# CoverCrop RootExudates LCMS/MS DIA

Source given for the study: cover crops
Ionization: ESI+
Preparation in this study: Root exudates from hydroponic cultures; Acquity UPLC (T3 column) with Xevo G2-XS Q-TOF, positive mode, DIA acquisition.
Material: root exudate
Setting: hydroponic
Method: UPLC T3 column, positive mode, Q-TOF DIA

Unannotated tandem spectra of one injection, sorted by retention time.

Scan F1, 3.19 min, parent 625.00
84.9600 / 38; 91.0543 / 29; 112.1129 / 46;
120.0818 / 24; 121.0890 / 31; 122.0966 / 32;
123.0803 / 22; 162.1288 / 23; 164.1076 / 30;
201.0472 / 33; 279.0939 / 39; 299.1480 / 31;
393.2471 / 100; 425.1428 / 33

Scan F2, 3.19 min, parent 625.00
84.9602 / 65; 91.0546 / 50; 112.1122 / 88;
121.0657 / 38; 121.0902 / 52; 122.0968 / 50;
123.0812 / 44; 162.1280 / 49; 164.1070 / 50;
201.0482 / 61; 279.0935 / 61; 299.1468 / 49;
393.2484 / 100; 425.1419 / 68

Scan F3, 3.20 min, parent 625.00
84.9601 / 59; 91.0546 / 52; 112.1124 / 86;
121.0898 / 46; 122.0966 / 47; 123.0800 / 36;
162.1283 / 43; 164.1080 / 44; 201.0467 / 49;
279.0945 / 58; 285.1682 / 38; 299.1476 / 47;
393.2474 / 66; 425.1426 / 100

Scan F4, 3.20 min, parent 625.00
84.9599 / 43; 91.0545 / 35; 112.1123 / 72;
121.0889 / 33; 122.0968 / 35; 123.0809 / 28;
162.1280 / 39; 164.1070 / 31; 201.0471 / 34;
279.0938 / 37; 285.1680 / 32; 299.1479 / 33;
393.2480 / 40; 425.1419 / 100

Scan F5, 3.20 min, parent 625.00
84.9602 / 37; 91.0549 / 31; 112.1122 / 67;
121.0895 / 32; 122.0970 / 32; 123.0802 / 24;
162.1283 / 43; 164.1074 / 24; 201.0471 / 34;
279.0945 / 37; 285.1688 / 29; 299.1472 / 34;
393.2467 / 33; 425.1432 / 100

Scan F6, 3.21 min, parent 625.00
84.9600 / 48; 91.0549 / 43; 112.1124 / 80;
121.0887 / 34; 122.0971 / 33; 123.0822 / 30;
162.1290 / 54; 164.1080 / 38; 201.0471 / 40;
279.0949 / 44; 285.1676 / 35; 299.1485 / 41;
393.2481 / 41; 425.1425 / 100

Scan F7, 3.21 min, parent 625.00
84.9603 / 81; 91.0542 / 57; 112.1125 / 94;
121.0901 / 53; 122.0962 / 56; 123.0809 / 47;
162.1282 / 66; 201.0468 / 58; 279.0946 / 68;
285.1681 / 49; 299.1472 / 69; 389.1794 / 47;
393.2464 / 65; 425.1418 / 100

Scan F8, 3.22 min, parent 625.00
84.9598 / 88; 91.0547 / 78; 112.1123 / 100;
121.0897 / 61; 122.0969 / 72; 123.0803 / 54;
162.1282 / 79; 201.0473 / 76; 279.0935 / 86;
299.1477 / 99; 380.2146 / 72; 389.1796 / 75;
393.2471 / 86; 425.1418 / 68

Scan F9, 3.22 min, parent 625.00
84.9601 / 73; 91.0546 / 64; 112.1123 / 76;
121.0895 / 48; 122.0967 / 68; 162.1274 / 48;
201.0473 / 62; 216.1494 / 48; 279.0939 / 69;
281.1370 / 49; 299.1470 / 100; 380.2147 / 68;
389.1786 / 51; 393.2477 / 75

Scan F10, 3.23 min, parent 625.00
84.9600 / 72; 91.0548 / 62; 112.1126 / 63;
122.0966 / 59; 177.0557 / 43; 201.0469 / 63;
279.0952 / 65; 281.1374 / 44; 299.1475 / 100;
309.1321 / 42; 380.2147 / 63; 389.1794 / 58;
392.2158 / 45; 393.2454 / 75

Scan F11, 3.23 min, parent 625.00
84.9600 / 63; 91.0545 / 60; 112.1125 / 55;
122.0969 / 84; 177.0557 / 50; 201.0476 / 55;
279.0947 / 64; 281.1375 / 46; 299.1476 / 100;
309.1323 / 48; 380.2151 / 53; 389.1788 / 46;
392.2156 / 58; 393.2460 / 75

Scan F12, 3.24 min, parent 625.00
84.9597 / 64; 91.0546 / 62; 112.1130 / 59;
122.0966 / 98; 201.0468 / 56; 216.1485 / 51;
279.0944 / 71; 281.1365 / 55; 299.1464 / 100;
313.1624 / 52; 380.2155 / 50; 389.1773 / 57;
392.2160 / 65; 393.2460 / 88

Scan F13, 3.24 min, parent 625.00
84.9596 / 68; 91.0544 / 58; 112.1124 / 65;
122.0968 / 94; 201.0476 / 65; 216.1493 / 77;
223.0952 / 57; 279.0940 / 64; 281.1373 / 59;
299.1469 / 100; 313.1636 / 57; 389.1782 / 69;
392.2151 / 62; 393.2457 / 87

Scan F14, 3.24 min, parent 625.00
84.9601 / 64; 91.0546 / 51; 112.1123 / 64;
122.0962 / 70; 133.0760 / 54; 201.0465 / 52;
216.1487 / 93; 223.0943 / 63; 279.0938 / 58;
281.1366 / 67; 299.1463 / 99; 313.1629 / 65;
389.1786 / 74; 393.2459 / 100

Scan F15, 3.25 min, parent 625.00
84.9602 / 59; 91.0548 / 50; 112.1124 / 60;
122.0966 / 51; 133.0765 / 53; 201.0468 / 53;
216.1490 / 100; 223.0949 / 70; 279.0944 / 69;
281.1368 / 65; 299.1477 / 72; 380.2155 / 49;
389.1790 / 71; 393.2469 / 91

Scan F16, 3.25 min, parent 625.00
84.9601 / 56; 91.0545 / 47; 112.1128 / 59;
133.0763 / 46; 201.0470 / 47; 216.1492 / 86;
223.0944 / 78; 279.0936 / 53; 281.1369 / 75;
299.1472 / 63; 313.1625 / 47; 380.2159 / 51;
389.1786 / 77; 393.2464 / 100

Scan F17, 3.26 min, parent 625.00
84.9598 / 42; 112.1127 / 48; 201.0474 / 40;
216.1488 / 57; 223.0946 / 68; 279.0943 / 51;
281.1367 / 67; 297.1320 / 39; 299.1457 / 48;
313.1631 / 47; 380.2157 / 43; 389.1780 / 65;
392.2159 / 40; 393.2464 / 100

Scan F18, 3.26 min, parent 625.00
84.9596 / 43; 112.1118 / 51; 121.0653 / 40;
204.9814 / 49; 223.0944 / 73; 279.0938 / 46;
281.1360 / 72; 297.1319 / 53; 299.1465 / 52;
313.1633 / 54; 357.0190 / 44; 380.2143 / 44;
389.1778 / 68; 393.2471 / 100

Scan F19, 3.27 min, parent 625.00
84.9598 / 41; 112.1121 / 52; 149.0244 / 39;
204.9815 / 51; 223.0946 / 60; 279.0937 / 42;
281.1358 / 54; 297.1317 / 49; 299.1475 / 53;
313.1631 / 49; 357.0187 / 49; 385.9719 / 42;
389.1776 / 60; 393.2464 / 100

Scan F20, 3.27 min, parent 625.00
91.0544 / 33; 112.1123 / 46; 149.0235 / 35;
204.9813 / 51; 223.0947 / 42; 279.0944 / 40;
281.1379 / 38; 297.1309 / 47; 299.1465 / 48;
313.1627 / 37; 357.0192 / 49; 385.9731 / 41;
389.1780 / 52; 393.2467 / 100

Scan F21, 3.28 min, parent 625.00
84.9601 / 22; 91.0543 / 21; 112.1120 / 29;
115.0544 / 26; 149.0235 / 26; 169.0780 / 21;
204.9813 / 39; 281.1367 / 22; 297.1313 / 28;
299.1472 / 42; 357.0191 / 36; 385.9718 / 31;
389.1778 / 33; 393.2471 / 100

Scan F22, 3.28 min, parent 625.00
91.0541 / 14; 112.1123 / 19; 115.0541 / 14;
149.0235 / 17; 204.9811 / 26; 279.0928 / 14;
297.1313 / 19; 299.1462 / 33; 313.1617 / 14;
357.0186 / 24; 385.9717 / 20; 389.1772 / 18;
393.2471 / 100; 394.2491 / 18

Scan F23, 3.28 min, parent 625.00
91.0549 / 11; 112.1124 / 15; 149.0240 / 14;
155.0683 / 11; 204.9816 / 22; 279.0940 / 12;
297.1310 / 14; 299.1468 / 26; 313.1624 / 12;
357.0190 / 19; 385.9722 / 19; 389.1782 / 14;
393.2473 / 100; 394.2502 / 20

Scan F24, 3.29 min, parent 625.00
112.1125 / 15; 149.0238 / 14; 155.0692 / 12;
204.9813 / 22; 279.0940 / 13; 297.1320 / 16;
299.1472 / 24; 313.1619 / 13; 357.0189 / 20;
363.1629 / 13; 385.9725 / 18; 389.1786 / 17;
393.2476 / 100; 394.2493 / 20

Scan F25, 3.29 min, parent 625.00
91.0546 / 17; 112.1124 / 22; 121.0651 / 20;
149.0240 / 21; 204.9813 / 29; 297.1307 / 20;
299.1467 / 27; 313.1621 / 18; 357.0189 / 29;
363.1636 / 20; 385.9724 / 24; 389.1780 / 29;
393.2472 / 100; 394.2497 / 19

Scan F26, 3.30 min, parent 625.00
91.0547 / 28; 112.1127 / 39; 121.0658 / 42;
149.0240 / 33; 204.9811 / 51; 223.0960 / 29;
281.1363 / 28; 297.1319 / 37; 299.1467 / 38;
357.0192 / 49; 363.1631 / 43; 385.9725 / 42;
389.1788 / 52; 393.2471 / 100

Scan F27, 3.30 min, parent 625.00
91.0546 / 62; 112.1123 / 70; 121.0653 / 87;
149.0237 / 61; 204.9813 / 100; 223.0948 / 72;
281.1370 / 62; 297.1320 / 70; 299.1473 / 68;
357.0189 / 91; 363.1628 / 94; 385.9726 / 83;
389.1779 / 86; 393.2474 / 98

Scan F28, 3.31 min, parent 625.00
112.1127 / 68; 121.0651 / 69; 149.0240 / 69;
204.9816 / 99; 223.0946 / 66; 280.1913 / 57;
281.1364 / 68; 297.1309 / 62; 299.1459 / 63;
349.1821 / 77; 357.0191 / 89; 363.1624 / 100;
385.9718 / 78; 389.1782 / 65

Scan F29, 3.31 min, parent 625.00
112.1124 / 63; 121.0648 / 48; 149.0236 / 62;
204.9813 / 92; 223.0950 / 54; 280.1905 / 53;
281.1366 / 56; 297.1307 / 56; 299.1473 / 51;
309.1317 / 47; 349.1828 / 100; 357.0190 / 81;
363.1624 / 95; 385.9729 / 70

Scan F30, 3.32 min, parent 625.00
112.1124 / 39; 149.0238 / 47; 204.9812 / 72;
279.0943 / 29; 280.1907 / 34; 281.1356 / 30;
297.1307 / 43; 299.1465 / 37; 309.1313 / 39;
349.1832 / 100; 357.0185 / 63; 363.1628 / 69;
385.9720 / 59; 425.1423 / 30

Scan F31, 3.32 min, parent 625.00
91.0550 / 20; 112.1123 / 27; 149.0237 / 35;
204.9814 / 57; 255.0841 / 23; 280.1906 / 23;
297.1316 / 30; 299.1465 / 26; 309.1311 / 32;
349.1836 / 100; 357.0191 / 54; 363.1626 / 59;
385.9725 / 48; 425.1425 / 30

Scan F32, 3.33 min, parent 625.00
112.1123 / 19; 149.0236 / 27; 204.9810 / 45;
255.0845 / 18; 297.1306 / 20; 299.1468 / 20;
309.1309 / 33; 311.1464 / 15; 349.1834 / 100;
350.1876 / 16; 357.0182 / 39; 363.1627 / 46;
385.9721 / 37; 425.1437 / 21

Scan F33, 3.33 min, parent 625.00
112.1122 / 16; 149.0234 / 18; 204.9815 / 30;
211.0946 / 11; 255.0839 / 15; 279.0959 / 13;
297.1308 / 14; 299.1462 / 12; 309.1312 / 24;
349.1833 / 100; 350.1863 / 15; 357.0189 / 28;
363.1625 / 36; 385.9722 / 24

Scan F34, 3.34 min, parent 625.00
112.1124 / 12; 149.0233 / 12; 204.9808 / 18;
255.0845 / 11; 279.0955 / 8; 297.1313 / 9;
299.1480 / 9; 309.1317 / 16; 323.1472 / 8;
349.1835 / 100; 350.1873 / 16; 357.0186 / 17;
363.1631 / 26; 385.9724 / 16

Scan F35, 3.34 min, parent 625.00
112.1125 / 9; 149.0236 / 7; 204.9813 / 10;
255.0846 / 9; 279.0942 / 6; 297.1313 / 7;
299.1478 / 7; 309.1320 / 11; 323.1475 / 6;
349.1837 / 100; 350.1879 / 16; 357.0189 / 9;
363.1625 / 20; 385.9723 / 8

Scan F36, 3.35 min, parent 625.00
84.9602 / 4; 111.0442 / 4; 112.1125 / 6;
149.0239 / 5; 204.9810 / 4; 255.0843 / 8;
279.0945 / 5; 297.1311 / 5; 299.1481 / 5;
309.1310 / 7; 323.1464 / 4; 349.1832 / 100;
350.1871 / 15; 363.1628 / 16

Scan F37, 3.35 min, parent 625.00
84.9602 / 4; 91.0549 / 4; 111.0453 / 4;
112.1122 / 6; 123.0810 / 3; 201.0468 / 3;
255.0848 / 8; 279.0928 / 4; 297.1320 / 4;
299.1471 / 4; 309.1316 / 6; 349.1836 / 100;
350.1873 / 14; 363.1626 / 12

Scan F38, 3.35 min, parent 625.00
84.9596 / 3; 91.0547 / 3; 111.0446 / 4;
112.1120 / 5; 123.0809 / 3; 164.1074 / 3;
201.0478 / 4; 255.0846 / 8; 279.0947 / 4;
299.1470 / 4; 309.1319 / 4; 349.1835 / 100;
350.1870 / 15; 363.1625 / 11

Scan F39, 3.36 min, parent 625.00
84.9597 / 3; 91.0546 / 3; 108.0814 / 3;
111.0443 / 4; 112.1126 / 4; 123.0811 / 3;
204.1391 / 3; 255.0847 / 9; 279.0952 / 4;
299.1468 / 4; 309.1317 / 4; 349.1837 / 100;
350.1872 / 15; 363.1629 / 10

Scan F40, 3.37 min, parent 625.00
84.9599 / 3; 91.0544 / 3; 108.0811 / 3;
111.0443 / 3; 112.1125 / 4; 123.0814 / 3;
201.0476 / 3; 255.0844 / 8; 279.0948 / 4;
299.1470 / 4; 309.1320 / 4; 349.1837 / 100;
350.1873 / 15; 363.1627 / 10

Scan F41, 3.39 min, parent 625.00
84.9596 / 3; 91.0543 / 3; 108.0815 / 3;
111.0449 / 3; 112.1124 / 4; 123.0810 / 4;
255.0845 / 6; 279.0956 / 4; 305.1571 / 3;
309.1318 / 4; 349.1837 / 100; 349.3730 / 3;
350.1875 / 15; 363.1630 / 11

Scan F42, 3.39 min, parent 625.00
84.9602 / 3; 108.0816 / 3; 111.0454 / 3;
112.1124 / 3; 123.0806 / 3; 255.0841 / 7;
279.0966 / 3; 305.1564 / 4; 309.1318 / 4;
349.1836 / 100; 349.3730 / 3; 350.1871 / 15;
363.1630 / 15; 377.1430 / 3

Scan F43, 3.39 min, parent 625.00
111.0446 / 3; 112.1123 / 3; 123.0809 / 3;
133.0873 / 3; 255.0842 / 6; 279.0945 / 2;
305.1573 / 5; 309.1316 / 3; 349.1834 / 100;
349.3726 / 3; 350.1871 / 15; 363.1625 / 19;
364.1666 / 3; 365.1568 / 3

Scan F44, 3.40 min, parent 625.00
89.0600 / 2; 111.0449 / 3; 112.1129 / 2;
133.0870 / 3; 255.0843 / 5; 305.1576 / 5;
309.1317 / 2; 349.1838 / 100; 349.3731 / 4;
350.1873 / 15; 351.1893 / 2; 363.1630 / 18;
364.1671 / 3; 365.1569 / 2

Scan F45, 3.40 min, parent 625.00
89.0601 / 3; 108.0814 / 2; 111.0448 / 3;
112.1125 / 2; 123.0810 / 2; 133.0863 / 3;
255.0844 / 5; 305.1579 / 4; 309.1317 / 2;
349.1844 / 100; 350.1879 / 14; 363.1627 / 15;
364.1671 / 2; 365.1567 / 3

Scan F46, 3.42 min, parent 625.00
84.9602 / 4; 87.0444 / 4; 108.0817 / 5;
111.0452 / 3; 112.1127 / 4; 123.0811 / 4;
201.0475 / 3; 213.0072 / 3; 223.0948 / 4;
255.0845 / 10; 265.1207 / 3; 309.1319 / 9;
349.1837 / 100; 350.1873 / 15

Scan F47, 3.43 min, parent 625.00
84.9600 / 7; 87.0443 / 6; 108.0813 / 9;
111.0448 / 6; 112.1123 / 9; 123.0803 / 7;
201.0468 / 6; 223.0948 / 8; 255.0845 / 18;
279.0960 / 6; 309.1319 / 21; 349.1837 / 100;
350.1875 / 15; 394.2317 / 7

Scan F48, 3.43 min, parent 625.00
84.9600 / 16; 91.0550 / 14; 108.0814 / 25;
112.1124 / 22; 121.0914 / 13; 123.0808 / 18;
201.0473 / 13; 223.0950 / 19; 255.0842 / 33;
279.0943 / 17; 309.1309 / 50; 349.1837 / 100;
350.1875 / 15; 394.2320 / 18

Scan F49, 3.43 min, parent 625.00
84.9598 / 29; 91.0549 / 30; 108.0816 / 47;
112.1125 / 45; 121.0655 / 23; 123.0813 / 30;
201.0474 / 30; 223.0951 / 39; 255.0847 / 49;
279.0948 / 35; 297.1324 / 21; 309.1316 / 100;
349.1837 / 73; 394.2321 / 34

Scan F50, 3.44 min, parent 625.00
84.9601 / 35; 91.0542 / 26; 108.0812 / 47;
112.1121 / 48; 121.0651 / 25; 123.0814 / 30;
201.0475 / 30; 223.0945 / 45; 255.0839 / 34;
279.0952 / 37; 281.1375 / 27; 309.1311 / 100;
349.1839 / 28; 394.2306 / 37

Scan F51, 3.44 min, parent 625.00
84.9604 / 34; 91.0542 / 29; 108.0809 / 44;
112.1122 / 54; 121.0902 / 23; 123.0804 / 29;
201.0473 / 29; 223.0944 / 50; 255.0846 / 28;
279.0943 / 30; 281.1363 / 27; 297.1308 / 24;
309.1309 / 100; 394.2310 / 36

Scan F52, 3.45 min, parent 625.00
84.9599 / 37; 91.0545 / 35; 108.0809 / 53;
112.1127 / 70; 121.0887 / 27; 123.0806 / 33;
164.1069 / 27; 201.0464 / 32; 223.0944 / 73;
255.0852 / 31; 279.0947 / 37; 281.1365 / 47;
309.1314 / 100; 394.2317 / 50

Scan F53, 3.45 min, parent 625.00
84.9601 / 43; 91.0542 / 34; 108.0813 / 61;
112.1123 / 82; 123.0813 / 44; 193.0840 / 33;
201.0476 / 36; 223.0946 / 100; 255.0846 / 30;
268.1913 / 31; 279.0947 / 40; 281.1364 / 56;
309.1310 / 83; 394.2304 / 59

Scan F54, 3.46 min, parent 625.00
84.9600 / 42; 91.0549 / 35; 108.0814 / 52;
112.1125 / 75; 123.0814 / 39; 193.0841 / 34;
201.0473 / 29; 223.0947 / 100; 255.0838 / 27;
279.0945 / 36; 281.1370 / 61; 309.1321 / 55;
394.2321 / 56; 433.2058 / 36

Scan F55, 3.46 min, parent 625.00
84.9600 / 37; 91.0544 / 34; 108.0812 / 59;
112.1124 / 70; 123.0809 / 42; 193.0831 / 34;
201.0475 / 34; 223.0944 / 100; 279.0958 / 41;
281.1369 / 61; 287.1114 / 35; 309.1326 / 42;
394.2311 / 66; 433.2057 / 39

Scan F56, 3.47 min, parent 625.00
84.9600 / 40; 91.0546 / 37; 108.0814 / 71;
112.1124 / 69; 123.0808 / 41; 193.0847 / 39;
223.0950 / 100; 279.0950 / 40; 281.1368 / 52;
287.1108 / 52; 309.1315 / 35; 394.2315 / 77;
433.2040 / 42; 617.1487 / 32

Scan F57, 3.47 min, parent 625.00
84.9601 / 42; 91.0541 / 39; 108.0810 / 100;
112.1123 / 69; 123.0805 / 40; 201.0469 / 44;
223.0946 / 73; 275.1476 / 38; 279.0947 / 43;
281.1365 / 40; 287.1107 / 79; 394.2314 / 95;
433.2052 / 53; 617.1473 / 48

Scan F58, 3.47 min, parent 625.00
55.0547 / 30; 77.0397 / 40; 83.0861 / 25;
84.9598 / 71; 91.0547 / 38; 108.0809 / 100;
112.1126 / 51; 123.0810 / 28; 223.0936 / 24;
279.0961 / 24; 287.1110 / 63; 394.2321 / 54;
433.2066 / 31; 617.1498 / 27

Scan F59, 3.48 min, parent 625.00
84.9603 / 28; 91.0548 / 23; 108.0810 / 100;
112.1124 / 34; 121.0890 / 22; 123.0811 / 26;
164.1078 / 25; 201.0476 / 26; 279.0966 / 28;
287.1113 / 78; 394.2314 / 68; 433.2051 / 45;
506.3315 / 20; 617.1490 / 42

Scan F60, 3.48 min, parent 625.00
84.9598 / 26; 107.0610 / 27; 108.0811 / 100;
112.1124 / 32; 123.0807 / 21; 164.1071 / 22;
201.0475 / 22; 255.0838 / 21; 274.1806 / 25;
279.0945 / 21; 287.1104 / 92; 394.2315 / 83;
433.2046 / 46; 617.1483 / 39
